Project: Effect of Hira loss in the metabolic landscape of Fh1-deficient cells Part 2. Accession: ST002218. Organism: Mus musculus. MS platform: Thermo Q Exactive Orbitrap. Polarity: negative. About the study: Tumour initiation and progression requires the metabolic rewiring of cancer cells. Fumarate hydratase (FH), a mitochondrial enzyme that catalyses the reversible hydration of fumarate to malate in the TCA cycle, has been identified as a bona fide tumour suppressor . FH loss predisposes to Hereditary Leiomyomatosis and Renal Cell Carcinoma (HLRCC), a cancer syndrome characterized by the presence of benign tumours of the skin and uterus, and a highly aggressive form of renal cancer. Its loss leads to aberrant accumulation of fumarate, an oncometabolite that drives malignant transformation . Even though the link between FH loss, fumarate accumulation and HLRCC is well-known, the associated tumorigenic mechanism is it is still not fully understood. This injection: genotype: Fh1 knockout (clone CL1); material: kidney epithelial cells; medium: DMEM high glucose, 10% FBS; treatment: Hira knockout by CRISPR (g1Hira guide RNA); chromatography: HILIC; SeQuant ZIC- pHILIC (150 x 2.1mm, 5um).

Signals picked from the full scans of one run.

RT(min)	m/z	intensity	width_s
17.86	522.864	8.1e5	16
17.86	84.991	7.8e5	21
17.86	838.060	7.6e5	6
17.86	860.048	7.4e5	10
17.86	462.869	6.9e5	10
17.86	555.827	6.7e5	14
17.86	769.772	6.3e5	12
17.86	303.910	5.2e5	11
17.86	82.974	4.9e5	10
17.86	354.926	4.1e5	6
17.86	610.825	4.0e5	9
17.86	602.308	3.9e5	12
17.86	720.768	3.4e5	13
17.86	334.923	3.3e5	15
17.86	100.220	3.3e5	14
17.86	334.864	2.7e5	14
17.86	750.265	1.7e5	10
17.86	825.061	1.7e5	6
17.86	816.081	1.3e5	12
17.86	122.953	1.0e5	11
17.88	408.884	1.2e6	15
17.88	388.888	1.1e6	12
17.88	150.962	1.0e6	19
17.88	621.816	8.3e5	10
17.88	716.788	8.0e5	6
17.88	180.926	8.0e5	18
17.88	355.902	7.3e5	15
17.88	739.261	6.8e5	9
17.88	683.440	6.1e5	11
17.88	588.836	6.0e5	15
17.88	845.226	4.9e5	10
17.88	895.370	4.6e5	12
17.88	811.763	4.5e5	10
17.88	205.966	4.3e5	8
17.88	352.863	4.2e5	15
17.88	183.984	3.8e5	9
17.88	480.853	3.6e5	8
17.88	878.211	3.5e5	12
17.88	789.780	3.2e5	10
17.90	666.282	1.1e6	14
17.90	295.405	1.0e6	14
17.90	182.989	9.8e5	23
17.90	686.277	8.7e5	11
17.90	674.799	8.4e5	14
17.90	780.762	8.3e5	9
17.90	250.940	8.2e5	20
17.90	800.771	7.4e5	9
17.90	431.869	6.4e5	15
17.90	165.973	6.1e5	9
17.90	747.790	6.0e5	7
17.90	191.950	5.9e5	11
17.90	855.727	5.6e5	15
17.90	142.996	5.4e5	14
17.90	486.855	5.4e5	7
17.90	168.973	5.3e5	15
17.90	257.922	5.0e5	16
17.90	495.842	4.7e5	6
17.90	420.865	4.6e5	10
17.90	454.353	4.5e5	14
17.90	736.798	3.8e5	8
17.90	694.805	3.7e5	11
17.90	705.799	3.3e5	12
17.90	185.976	2.9e5	19
17.90	169.968	1.8e5	11
17.92	468.856	1.1e6	16
17.92	719.264	1.1e6	14
17.92	813.736	9.8e5	11
17.92	772.246	9.7e5	10
17.92	866.719	9.3e5	10
17.92	633.295	8.8e5	11
17.92	100.002	7.7e5	15
17.92	580.313	7.7e5	16
17.92	727.780	6.9e5	8
17.92	792.245	6.4e5	11
17.92	767.416	5.8e5	11
17.92	754.082	5.8e5	10
17.92	825.227	5.8e5	9
17.92	253.927	5.2e5	9
17.92	567.830	4.6e5	4
17.92	574.821	4.6e5	7
17.92	789.741	4.5e5	7
17.92	128.981	4.2e5	10
17.92	732.095	4.1e5	14
17.92	381.881	3.9e5	13
17.92	767.753	3.7e5	11
17.92	628.829	3.4e5	11
17.92	187.955	3.2e5	15
17.92	399.884	2.4e5	16
17.92	73.728	2.0e5	18
17.92	271.938	1.9e5	14
17.92	91.640	1.6e5	9
17.94	489.854	1.2e6	14
17.94	508.836	8.7e5	14
17.94	864.718	8.2e5	14
17.94	99.006	8.1e5	18
17.94	485.855	7.4e5	12
17.94	297.915	6.4e5	14
17.94	873.380	5.7e5	7
17.94	833.745	5.7e5	11
17.94	228.913	4.4e5	16
